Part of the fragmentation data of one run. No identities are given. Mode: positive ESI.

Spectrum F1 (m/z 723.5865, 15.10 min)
109.099 (19), 149.000 (19), 359.250 (29), 361.274 (274), 362.274 (47), 363.286 (37), 445.187 (20), 445.293 (999), 446.297 (251), 447.304 (38), 663.530 (63), 664.502 (18), 685.447 (40), 721.461 (32), 721.556 (32)

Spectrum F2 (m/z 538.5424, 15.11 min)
208.206 (64), 236.237 (199), 252.245 (39), 252.274 (166), 256.266 (253), 264.270 (999), 265.272 (255), 282.283 (264), 284.295 (123), 311.295 (193), 312.301 (72), 343.795 (52), 397.163 (34), 520.517 (73)

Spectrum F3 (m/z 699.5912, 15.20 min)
697.543 (999), 697.800 (493)

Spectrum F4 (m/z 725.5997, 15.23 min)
363.289 (999), 511.271 (197), 596.464 (197), 641.940 (212), 665.550 (464), 685.431 (307)

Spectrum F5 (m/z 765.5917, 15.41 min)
93.055 (203), 403.285 (999), 428.745 (198), 535.852 (201), 699.584 (228), 705.566 (276), 706.537 (472)

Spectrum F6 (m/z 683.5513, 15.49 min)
114.026 (13), 125.018 (21), 401.266 (999), 402.212 (14), 402.272 (204), 403.279 (183), 404.285 (38), 581.475 (28), 582.483 (12)

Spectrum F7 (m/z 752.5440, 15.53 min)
125.021 (32), 299.248 (14), 401.268 (596), 402.270 (155), 403.275 (45), 404.272 (11), 581.482 (20), 683.351 (18), 683.523 (999), 684.527 (377), 685.528 (141), 686.530 (16), 709.387 (20), 710.364 (11), 710.395 (16), 711.370 (17), 712.392 (12)

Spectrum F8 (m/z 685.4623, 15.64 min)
95.090 (327), 284.917 (308), 401.273 (999), 683.525 (942)

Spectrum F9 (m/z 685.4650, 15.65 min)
401.272 (914), 620.451 (404), 626.497 (434), 683.535 (999)

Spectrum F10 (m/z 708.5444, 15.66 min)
439.150 (29), 439.206 (323), 440.204 (91), 495.265 (999), 496.271 (303), 497.275 (57), 551.326 (957), 552.330 (336), 553.335 (117), 607.391 (783), 608.394 (285), 609.390 (37), 609.423 (60), 663.453 (414), 664.362 (33), 664.463 (155), 665.478 (70)

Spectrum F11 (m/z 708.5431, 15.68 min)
383.139 (26), 384.141 (13), 439.204 (156), 440.207 (27), 495.085 (13), 495.168 (21), 495.265 (917), 496.270 (299), 497.285 (56), 551.214 (21), 551.330 (999), 552.331 (368), 553.332 (85), 554.338 (19), 607.391 (803), 608.394 (298), 609.400 (48), 610.379 (13), 647.415 (11), 663.302 (11), 663.453 (449), 664.457 (237), 665.451 (49)

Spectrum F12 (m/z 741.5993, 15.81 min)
149.105 (429), 177.114 (362), 325.199 (348), 379.285 (999), 380.279 (429)

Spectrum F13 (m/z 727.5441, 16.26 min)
125.023 (54), 300.061 (45), 377.227 (85), 377.267 (851), 378.273 (175), 659.518 (999), 660.522 (538), 661.529 (194), 685.449 (98), 686.426 (56)

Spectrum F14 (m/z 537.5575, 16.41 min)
138.067 (28), 222.114 (27), 254.246 (45), 256.266 (60), 281.252 (28), 281.294 (127), 282.279 (999), 283.283 (129), 284.293 (54), 299.307 (133), 300.306 (49), 311.290 (83), 479.215 (30)

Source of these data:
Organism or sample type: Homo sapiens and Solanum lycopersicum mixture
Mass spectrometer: maXis
Run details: serum percent: 0; extract: 70/30 methanol/water, SPE Oasis HLB; material: mixture of human serum (NIST SRM 1950), human fecal extracts and tomato seedling extract
Dataset: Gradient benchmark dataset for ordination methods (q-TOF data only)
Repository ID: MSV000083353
